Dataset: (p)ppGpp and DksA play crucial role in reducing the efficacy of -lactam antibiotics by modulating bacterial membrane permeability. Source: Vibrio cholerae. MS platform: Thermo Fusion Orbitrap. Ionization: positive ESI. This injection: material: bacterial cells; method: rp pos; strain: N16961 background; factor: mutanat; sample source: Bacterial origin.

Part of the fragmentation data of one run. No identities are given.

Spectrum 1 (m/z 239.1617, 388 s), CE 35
# big peaks (over 33%)
239.163
# mid-size peaks (8 to 33%)
51.945	57.070	86.896	97.112

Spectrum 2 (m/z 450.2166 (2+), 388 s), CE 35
# big peaks (over 33%)
120.081
# mid-size peaks (8 to 33%)
84.081	129.103	217.098	262.120	450.218	638.315
# small peaks (up to 8%)
121.085	245.093	509.275

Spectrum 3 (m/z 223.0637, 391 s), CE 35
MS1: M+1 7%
# big peaks (over 33%)
73.047	149.024	209.012
# mid-size peaks (8 to 33%)
81.070	81.095	101.067	114.116	149.996	150.004	223.064

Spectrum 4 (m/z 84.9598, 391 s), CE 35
# big peaks (over 33%)
51.673	59.204	80.027	83.211

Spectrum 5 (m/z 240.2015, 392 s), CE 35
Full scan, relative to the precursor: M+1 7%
# big peaks (over 33%)
60.893	76.921	120.008	204.862	240.202

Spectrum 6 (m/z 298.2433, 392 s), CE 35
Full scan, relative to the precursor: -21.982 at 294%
# big peaks (over 33%)
298.245
# mid-size peaks (8 to 33%)
61.941	149.993	150.002	218.956	252.316

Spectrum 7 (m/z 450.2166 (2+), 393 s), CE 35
# big peaks (over 33%)
120.081
# mid-size peaks (8 to 33%)
84.081	129.103	303.571	333.429	441.707	450.216	638.314	839.909	852.717

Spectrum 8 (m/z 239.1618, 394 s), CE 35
# big peaks (over 33%)
89.060	91.058	239.162
# mid-size peaks (8 to 33%)
73.047	93.055	95.086	170.089

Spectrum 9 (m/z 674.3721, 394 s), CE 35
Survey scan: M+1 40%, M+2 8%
# big peaks (over 33%)
70.065	72.081	674.376
# mid-size peaks (8 to 33%)
66.016	171.113	199.108	260.217	286.210	298.177	503.142

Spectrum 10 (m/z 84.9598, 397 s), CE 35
# big peaks (over 33%)
51.673	51.868	52.904	56.335	74.786

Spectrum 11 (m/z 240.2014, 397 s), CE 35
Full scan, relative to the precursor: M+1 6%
# big peaks (over 33%)
54.044	65.071	137.000	210.936	230.813	240.201

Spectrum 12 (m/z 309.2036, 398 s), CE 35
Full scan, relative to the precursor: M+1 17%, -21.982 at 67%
# big peaks (over 33%)
309.204
# mid-size peaks (8 to 33%)
50.018	54.071	59.965	66.983	109.001	115.115	156.800	242.908

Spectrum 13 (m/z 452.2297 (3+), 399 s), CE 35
# big peaks (over 33%)
70.066	86.097	110.072	129.103	156.077
# mid-size peaks (8 to 33%)
84.081	120.081	227.114	343.170	621.301

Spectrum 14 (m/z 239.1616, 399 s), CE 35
# big peaks (over 33%)
239.163
# mid-size peaks (8 to 33%)
54.931	73.047	95.086	223.013

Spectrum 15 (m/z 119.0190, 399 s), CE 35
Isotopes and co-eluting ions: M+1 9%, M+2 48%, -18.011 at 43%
# big peaks (over 33%)
59.696	71.179	78.530	84.446	84.987

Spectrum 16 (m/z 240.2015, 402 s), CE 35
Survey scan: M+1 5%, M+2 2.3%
# big peaks (over 33%)
111.075	150.890	156.169	181.073	222.068	240.202

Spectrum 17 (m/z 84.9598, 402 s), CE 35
# big peaks (over 33%)
56.965	59.480	66.821	74.481	80.847

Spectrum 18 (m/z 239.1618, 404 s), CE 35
# big peaks (over 33%)
239.162
# mid-size peaks (8 to 33%)
52.054	57.070	65.036	108.974	165.212

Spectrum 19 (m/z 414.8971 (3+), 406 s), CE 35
# big peaks (over 33%)
70.065	86.097	104.053	116.071	217.138	499.781	500.283
# mid-size peaks (8 to 33%)
172.116	556.323	556.826

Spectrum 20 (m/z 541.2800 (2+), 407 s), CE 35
# big peaks (over 33%)
72.081	120.081	129.103	219.150	541.281
# mid-size peaks (8 to 33%)
173.546	186.124	247.145	420.210	532.276

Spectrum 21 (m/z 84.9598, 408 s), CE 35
# big peaks (over 33%)
52.006	59.352	60.258	62.209	63.944	64.751	71.286	82.254

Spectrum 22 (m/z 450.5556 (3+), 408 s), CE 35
# big peaks (over 33%)
72.081	120.081	156.077	219.150	552.263
# mid-size peaks (8 to 33%)
110.072	552.764	553.265	625.799	626.299

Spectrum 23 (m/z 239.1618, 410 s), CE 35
# big peaks (over 33%)
239.163
# mid-size peaks (8 to 33%)
82.900	102.034	141.858	231.858

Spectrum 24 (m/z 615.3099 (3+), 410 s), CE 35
# big peaks (over 33%)
86.097	609.642
# mid-size peaks (8 to 33%)
120.066	173.546	175.538	229.120	359.076	609.312	609.972	952.355

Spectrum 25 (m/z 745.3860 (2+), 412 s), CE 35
# big peaks (over 33%)
86.097	120.081	219.150	247.145	262.248	588.262	692.868	745.388
# mid-size peaks (8 to 33%)
84.081	102.924

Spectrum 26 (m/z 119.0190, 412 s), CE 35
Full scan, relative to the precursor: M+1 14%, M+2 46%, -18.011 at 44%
# big peaks (over 33%)
55.235	91.106	113.670

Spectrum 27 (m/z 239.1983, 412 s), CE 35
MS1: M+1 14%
# big peaks (over 33%)
239.199
# small peaks (up to 8%)
111.889	139.833	208.086

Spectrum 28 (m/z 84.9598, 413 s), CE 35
# big peaks (over 33%)
51.503	56.136	80.238	81.874

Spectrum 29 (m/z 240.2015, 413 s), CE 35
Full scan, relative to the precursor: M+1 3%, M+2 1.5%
# big peaks (over 33%)
94.028	105.065	119.857	149.118	159.052	193.875	199.040	240.203

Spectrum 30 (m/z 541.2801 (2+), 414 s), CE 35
# big peaks (over 33%)
72.081	84.081	86.097	120.081	129.103	149.984	219.150	288.377	541.282	922.313

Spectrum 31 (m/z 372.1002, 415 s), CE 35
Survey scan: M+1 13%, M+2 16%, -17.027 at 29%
# big peaks (over 33%)
73.047	91.058	285.011	286.011	356.072
# mid-size peaks (8 to 33%)
74.047	92.057	268.979	269.980	355.071

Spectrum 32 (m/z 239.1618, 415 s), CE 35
# big peaks (over 33%)
239.163
# mid-size peaks (8 to 33%)
73.047	81.070	118.978	147.870

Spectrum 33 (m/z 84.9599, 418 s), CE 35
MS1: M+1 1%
# big peaks (over 33%)
53.139	56.965	65.831	72.840

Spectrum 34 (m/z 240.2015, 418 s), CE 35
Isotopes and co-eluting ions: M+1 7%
# big peaks (over 33%)
127.013	240.202
# mid-size peaks (8 to 33%)
62.954	88.864	109.011	122.876	195.073

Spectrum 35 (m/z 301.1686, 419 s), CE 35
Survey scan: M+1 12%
# big peaks (over 33%)
84.960	149.985	149.994	301.170
# mid-size peaks (8 to 33%)
104.004	150.004	150.011	161.012	208.232	233.184

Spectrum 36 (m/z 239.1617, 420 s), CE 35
# big peaks (over 33%)
239.162
# mid-size peaks (8 to 33%)
54.086	76.020	125.016	126.019	152.108	172.856	224.008

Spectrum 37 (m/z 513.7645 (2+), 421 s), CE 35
# big peaks (over 33%)
72.081	173.534	201.124	229.119
# mid-size peaks (8 to 33%)
54.515	72.371	104.614	138.196	246.608	826.880

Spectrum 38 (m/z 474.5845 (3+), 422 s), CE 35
# big peaks (over 33%)
84.081	86.097	126.056	129.103	189.088	217.083	459.270	603.338	603.839
# mid-size peaks (8 to 33%)
60.045

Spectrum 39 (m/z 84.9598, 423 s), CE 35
# big peaks (over 33%)
53.853

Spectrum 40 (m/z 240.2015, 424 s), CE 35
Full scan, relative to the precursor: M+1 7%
# big peaks (over 33%)
63.924	72.084	82.895	91.059	107.145	127.013	165.791	170.141	217.844	240.203

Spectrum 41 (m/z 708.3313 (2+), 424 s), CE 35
# big peaks (over 33%)
86.097	156.078	708.334
# mid-size peaks (8 to 33%)
84.045	110.072	120.081	173.535	255.146	402.213	608.270

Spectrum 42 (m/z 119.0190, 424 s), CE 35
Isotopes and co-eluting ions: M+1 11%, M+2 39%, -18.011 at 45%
# big peaks (over 33%)
52.102	66.107	92.469	103.068	103.768

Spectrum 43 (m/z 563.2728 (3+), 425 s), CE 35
# big peaks (over 33%)
86.097	217.083	245.078	358.162	609.289	665.830	666.332	722.372
# mid-size peaks (8 to 33%)
70.066	480.246

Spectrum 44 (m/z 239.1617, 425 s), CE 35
# big peaks (over 33%)
239.162
# mid-size peaks (8 to 33%)
61.974	99.888	102.968	107.042	214.219

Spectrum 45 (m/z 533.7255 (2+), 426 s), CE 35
# big peaks (over 33%)
72.081	120.081	166.087
# mid-size peaks (8 to 33%)
56.316	272.290	277.787	409.302	413.821	476.645	489.277

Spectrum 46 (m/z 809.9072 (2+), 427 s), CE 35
# big peaks (over 33%)
64.165	72.081	114.071	180.619	249.124	277.119	376.188	399.724	809.911	1099.207

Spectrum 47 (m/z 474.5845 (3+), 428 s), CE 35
# big peaks (over 33%)
84.081	86.097	126.055	129.103	189.088	459.270	479.948	588.309	603.837	604.342

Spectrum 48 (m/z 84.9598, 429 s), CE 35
# big peaks (over 33%)
79.930	82.563

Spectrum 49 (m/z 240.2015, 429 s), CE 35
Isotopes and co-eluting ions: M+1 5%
# big peaks (over 33%)
50.385	53.130	53.420	58.701	71.514	178.495	220.308	224.533	240.202

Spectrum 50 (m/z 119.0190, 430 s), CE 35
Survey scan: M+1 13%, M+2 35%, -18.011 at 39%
# big peaks (over 33%)
54.972	72.081	73.091	83.979	113.075

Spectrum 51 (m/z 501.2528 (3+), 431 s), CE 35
# big peaks (over 33%)
70.066	86.097	110.072	120.081	156.077	233.166	495.581
# mid-size peaks (8 to 33%)
84.081	129.102	501.257

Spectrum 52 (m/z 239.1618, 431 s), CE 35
# big peaks (over 33%)
239.163
# mid-size peaks (8 to 33%)
53.903	61.918	107.940	116.872	229.844

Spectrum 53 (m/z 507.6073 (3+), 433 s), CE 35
# big peaks (over 33%)
72.081
# mid-size peaks (8 to 33%)
129.103	159.113	187.109	459.269	603.339	667.859	668.362	711.376	711.875

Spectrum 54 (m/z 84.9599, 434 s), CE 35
# big peaks (over 33%)
51.848	56.965	59.286	80.101

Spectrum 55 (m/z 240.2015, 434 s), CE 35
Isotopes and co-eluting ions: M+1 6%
# big peaks (over 33%)
60.917	99.056	113.929	137.035	167.134	191.199	207.950	232.824	233.848	240.202

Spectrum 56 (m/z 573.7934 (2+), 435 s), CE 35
# big peaks (over 33%)
72.081	86.097	120.081	129.103	166.087	573.798
# mid-size peaks (8 to 33%)
84.081	100.724	459.201	491.256

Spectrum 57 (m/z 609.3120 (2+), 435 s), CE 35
# big peaks (over 33%)
120.081
# mid-size peaks (8 to 33%)
72.081	86.097	129.103	171.931	202.921	237.124	426.993	609.311	617.204

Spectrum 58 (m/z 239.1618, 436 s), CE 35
# big peaks (over 33%)
239.163
# mid-size peaks (8 to 33%)
52.040	56.072	57.070	74.894	80.950

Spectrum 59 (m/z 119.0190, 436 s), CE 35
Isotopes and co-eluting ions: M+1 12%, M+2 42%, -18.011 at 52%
# big peaks (over 33%)
51.554	72.506	86.414	91.861	102.612

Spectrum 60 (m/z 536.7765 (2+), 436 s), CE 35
# big peaks (over 33%)
70.065	86.097	141.103	169.098	501.260	536.779
# mid-size peaks (8 to 33%)
183.149	345.643	473.533	630.991

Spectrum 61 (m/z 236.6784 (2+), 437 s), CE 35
# big peaks (over 33%)
84.081	86.097	129.103	223.065
# mid-size peaks (8 to 33%)
69.070	72.081	73.047	91.058	359.267
# small peaks (up to 8%)
149.996

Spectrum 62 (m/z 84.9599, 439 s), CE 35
# big peaks (over 33%)
51.728	56.797	61.494	61.664	63.238	63.431	76.404	78.107

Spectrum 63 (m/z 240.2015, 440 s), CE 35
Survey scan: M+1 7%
# big peaks (over 33%)
50.069	50.904	69.910	99.987	184.217	198.087	240.202

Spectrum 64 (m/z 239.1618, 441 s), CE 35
# big peaks (over 33%)
239.162
# mid-size peaks (8 to 33%)
67.041	69.988	185.133	200.837	209.760

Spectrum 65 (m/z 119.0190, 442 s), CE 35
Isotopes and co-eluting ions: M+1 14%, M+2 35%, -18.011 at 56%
# big peaks (over 33%)
55.806	58.642	60.005	76.671	85.151	86.246	103.099	104.249

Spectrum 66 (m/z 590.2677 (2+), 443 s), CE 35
# big peaks (over 33%)
72.081	86.097	120.081	166.087
# mid-size peaks (8 to 33%)
84.045	101.071	187.108	244.094	458.196	915.383

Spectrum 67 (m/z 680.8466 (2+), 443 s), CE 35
# big peaks (over 33%)
86.097	215.140	243.135	434.204	443.214	680.850	805.397
# mid-size peaks (8 to 33%)
190.083	617.205	672.339

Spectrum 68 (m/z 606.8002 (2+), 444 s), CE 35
# big peaks (over 33%)
72.081	120.081	219.150	606.801
# mid-size peaks (8 to 33%)
149.976	149.985	150.002	247.145	551.254	597.796

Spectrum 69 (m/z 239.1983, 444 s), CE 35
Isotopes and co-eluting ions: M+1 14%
# big peaks (over 33%)
239.199
# small peaks (up to 8%)
167.088	222.915

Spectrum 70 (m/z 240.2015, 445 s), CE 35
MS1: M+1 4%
# big peaks (over 33%)
60.908	84.918	95.086	97.067	110.915	240.202

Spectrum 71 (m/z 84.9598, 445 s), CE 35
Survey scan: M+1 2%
# big peaks (over 33%)
54.895	61.010	67.944	70.955	70.966

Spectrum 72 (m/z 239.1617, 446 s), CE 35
# big peaks (over 33%)
239.162
# mid-size peaks (8 to 33%)
53.069	105.062	116.065	126.115	144.046	179.838	201.910

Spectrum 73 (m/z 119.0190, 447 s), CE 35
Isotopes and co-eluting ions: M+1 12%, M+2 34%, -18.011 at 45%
# big peaks (over 33%)
60.047	64.967	91.055	97.083	111.102

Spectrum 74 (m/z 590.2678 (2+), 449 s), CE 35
# big peaks (over 33%)
86.097	124.131	141.686	149.973	149.982	149.999	155.967	426.400	718.581	1092.498

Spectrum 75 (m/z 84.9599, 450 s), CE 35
# big peaks (over 33%)
66.152

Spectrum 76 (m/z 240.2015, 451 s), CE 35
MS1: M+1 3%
# big peaks (over 33%)
91.035	181.199	217.058	240.202

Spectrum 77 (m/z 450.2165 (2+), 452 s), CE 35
# big peaks (over 33%)
120.081	166.087
# mid-size peaks (8 to 33%)
84.081	87.055	129.103	216.099	223.109	244.093	433.191	656.343

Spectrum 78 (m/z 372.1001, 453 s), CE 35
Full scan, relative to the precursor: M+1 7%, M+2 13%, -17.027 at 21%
# big peaks (over 33%)
73.047	91.058	286.011	356.072
# mid-size peaks (8 to 33%)
74.047	92.057	92.061	111.044	269.980	285.011

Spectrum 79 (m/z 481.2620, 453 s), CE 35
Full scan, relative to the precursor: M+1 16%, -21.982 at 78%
# big peaks (over 33%)
481.263
# mid-size peaks (8 to 33%)
86.097
# small peaks (up to 8%)
64.885	70.065	102.861	223.926	261.122	270.726	333.027	372.429

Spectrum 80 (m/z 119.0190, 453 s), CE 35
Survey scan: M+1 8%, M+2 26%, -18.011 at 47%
# big peaks (over 33%)
56.213	57.514	63.180	73.402	82.660	86.182	97.857	103.876	105.004	106.761

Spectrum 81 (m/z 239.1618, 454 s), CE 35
# big peaks (over 33%)
239.163
# mid-size peaks (8 to 33%)
57.070	83.958	116.972	140.105	142.868	212.834

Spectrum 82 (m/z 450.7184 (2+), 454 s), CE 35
# big peaks (over 33%)
84.081	120.081	166.087
# mid-size peaks (8 to 33%)
87.056	149.974	149.982	173.546	223.109	527.139	656.344

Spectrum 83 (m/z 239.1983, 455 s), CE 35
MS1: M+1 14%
# big peaks (over 33%)
239.199
# small peaks (up to 8%)
111.842	179.075	186.209	226.794

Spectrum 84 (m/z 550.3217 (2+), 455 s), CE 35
# big peaks (over 33%)
72.081	86.097	185.165	213.160
# mid-size peaks (8 to 33%)
312.229	550.324	560.307	675.333	788.418	887.487

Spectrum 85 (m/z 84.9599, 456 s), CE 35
# big peaks (over 33%)
85.029

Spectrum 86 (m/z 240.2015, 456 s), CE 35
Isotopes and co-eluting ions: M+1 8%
# big peaks (over 33%)
64.373	80.346	87.585	97.530	114.628	115.270	147.022	185.518	240.203

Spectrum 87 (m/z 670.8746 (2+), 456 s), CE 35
# big peaks (over 33%)
72.081	129.103	171.150	199.145	313.188	670.875
# mid-size peaks (8 to 33%)
186.124	214.120	227.103	672.397

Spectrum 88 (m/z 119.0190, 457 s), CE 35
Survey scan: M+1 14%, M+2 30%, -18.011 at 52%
# big peaks (over 33%)
51.931	54.005	69.070	91.055

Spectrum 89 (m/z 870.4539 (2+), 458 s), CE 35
# big peaks (over 33%)
70.065	129.103	169.134	200.140	226.156	456.320	756.392	756.894
# mid-size peaks (8 to 33%)
86.097	646.082

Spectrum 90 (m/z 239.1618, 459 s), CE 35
# big peaks (over 33%)
239.162
# mid-size peaks (8 to 33%)
98.092	143.939	143.956

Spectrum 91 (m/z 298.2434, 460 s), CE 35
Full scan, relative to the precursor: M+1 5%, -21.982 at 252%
# big peaks (over 33%)
298.245
# mid-size peaks (8 to 33%)
149.976	149.995	150.003	221.999	238.895	253.716
# small peaks (up to 8%)
72.938	75.091	193.127

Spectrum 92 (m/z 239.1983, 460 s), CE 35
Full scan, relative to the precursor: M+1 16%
# big peaks (over 33%)
239.199
# small peaks (up to 8%)
69.099	96.862	108.009	113.848	136.952

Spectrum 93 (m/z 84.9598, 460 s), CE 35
# big peaks (over 33%)
55.832	61.375	65.011	66.977	67.170	67.732	68.549	78.631

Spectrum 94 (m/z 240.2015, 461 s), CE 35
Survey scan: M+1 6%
# big peaks (over 33%)
65.924	75.038	125.167	143.155	240.202

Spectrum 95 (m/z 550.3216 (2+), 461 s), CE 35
# big peaks (over 33%)
72.081	86.097	185.165	213.160	312.229
# mid-size peaks (8 to 33%)
107.212	180.106	269.087	461.022	820.997

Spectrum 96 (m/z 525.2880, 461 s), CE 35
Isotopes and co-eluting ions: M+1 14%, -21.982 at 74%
# big peaks (over 33%)
525.290
# mid-size peaks (8 to 33%)
86.097
# small peaks (up to 8%)
80.948	202.826	354.412

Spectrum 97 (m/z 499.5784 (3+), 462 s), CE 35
# big peaks (over 33%)
120.081	219.150	625.797	626.299
# mid-size peaks (8 to 33%)
72.081	86.097	129.102	156.077	173.547	626.799

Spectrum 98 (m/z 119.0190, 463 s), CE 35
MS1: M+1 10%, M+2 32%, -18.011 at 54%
# big peaks (over 33%)
62.023	68.936	69.070	87.081

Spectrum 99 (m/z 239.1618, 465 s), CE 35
# big peaks (over 33%)
239.162
# mid-size peaks (8 to 33%)
54.029	63.956	84.960	120.876	123.159	142.158

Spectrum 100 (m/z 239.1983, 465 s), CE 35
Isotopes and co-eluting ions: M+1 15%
# big peaks (over 33%)
239.199
# mid-size peaks (8 to 33%)
54.903	63.961	96.926	227.765
# small peaks (up to 8%)
94.009	107.845	117.134

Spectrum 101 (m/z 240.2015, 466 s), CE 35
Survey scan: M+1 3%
# big peaks (over 33%)
55.065	96.879	195.983	240.202

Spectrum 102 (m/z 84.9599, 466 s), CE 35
# big peaks (over 33%)
51.093	53.091	60.815	67.691	81.645

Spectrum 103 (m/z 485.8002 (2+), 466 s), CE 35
# big peaks (over 33%)
72.081	86.097	129.103	185.166	213.160
# mid-size peaks (8 to 33%)
173.547	186.125	485.800	758.443	759.446

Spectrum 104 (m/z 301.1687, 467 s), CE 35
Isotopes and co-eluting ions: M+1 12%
# big peaks (over 33%)
84.960	119.050	301.169
# mid-size peaks (8 to 33%)
58.031	63.908	89.922	149.042	172.039	215.132

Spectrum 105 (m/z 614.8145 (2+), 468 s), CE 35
# big peaks (over 33%)
120.081	219.150	247.145	614.815
# mid-size peaks (8 to 33%)
72.081	129.103	186.124	420.210	605.812	606.313

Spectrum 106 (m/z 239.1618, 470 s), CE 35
# big peaks (over 33%)
239.163
# mid-size peaks (8 to 33%)
50.017	54.042	59.891	61.981	141.154

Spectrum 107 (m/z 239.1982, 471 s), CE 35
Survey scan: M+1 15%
# big peaks (over 33%)
239.199
# small peaks (up to 8%)
85.873	130.836	142.835	151.061	153.890

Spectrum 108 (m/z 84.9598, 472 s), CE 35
# big peaks (over 33%)
56.965	59.739	65.393	82.739

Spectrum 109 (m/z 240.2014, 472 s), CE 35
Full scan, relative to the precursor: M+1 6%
# big peaks (over 33%)
54.027	61.945	112.010	138.025	170.100	240.202

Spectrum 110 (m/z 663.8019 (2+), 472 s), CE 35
# big peaks (over 33%)
72.081	120.081
# mid-size peaks (8 to 33%)
84.045	86.097	166.086	233.165	244.094	471.912	523.222	531.730

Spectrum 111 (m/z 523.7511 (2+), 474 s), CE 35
# big peaks (over 33%)
120.081
# mid-size peaks (8 to 33%)
84.081	120.551	129.103	166.087	173.546	217.098	262.120	509.873	523.753

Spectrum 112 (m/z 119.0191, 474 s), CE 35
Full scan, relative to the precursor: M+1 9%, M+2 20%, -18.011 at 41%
# big peaks (over 33%)
50.290	50.578	58.644	62.140	69.070	72.081	84.530	91.054	91.291	106.424

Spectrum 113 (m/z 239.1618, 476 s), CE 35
# big peaks (over 33%)
239.163
# mid-size peaks (8 to 33%)
73.047	127.009	147.055

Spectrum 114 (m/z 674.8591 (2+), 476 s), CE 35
# big peaks (over 33%)
86.097	201.087
# mid-size peaks (8 to 33%)
72.081	102.055	120.081	149.967	149.993	150.002	363.190	617.190

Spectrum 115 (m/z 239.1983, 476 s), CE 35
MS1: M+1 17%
# big peaks (over 33%)
239.199
# small peaks (up to 8%)
69.070	95.086	99.034	140.053	161.849

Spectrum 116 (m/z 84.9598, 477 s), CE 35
# big peaks (over 33%)
52.046	54.993	56.965	61.384	66.296	66.697	80.416	82.160

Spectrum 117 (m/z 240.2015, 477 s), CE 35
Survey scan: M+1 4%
# big peaks (over 33%)
50.931	54.077	112.968	117.003	151.172	189.840	212.789	240.201

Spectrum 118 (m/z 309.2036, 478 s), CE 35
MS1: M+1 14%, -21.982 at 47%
# big peaks (over 33%)
309.204
# mid-size peaks (8 to 33%)
80.948	89.923	117.868	149.972	149.999	150.009	277.854
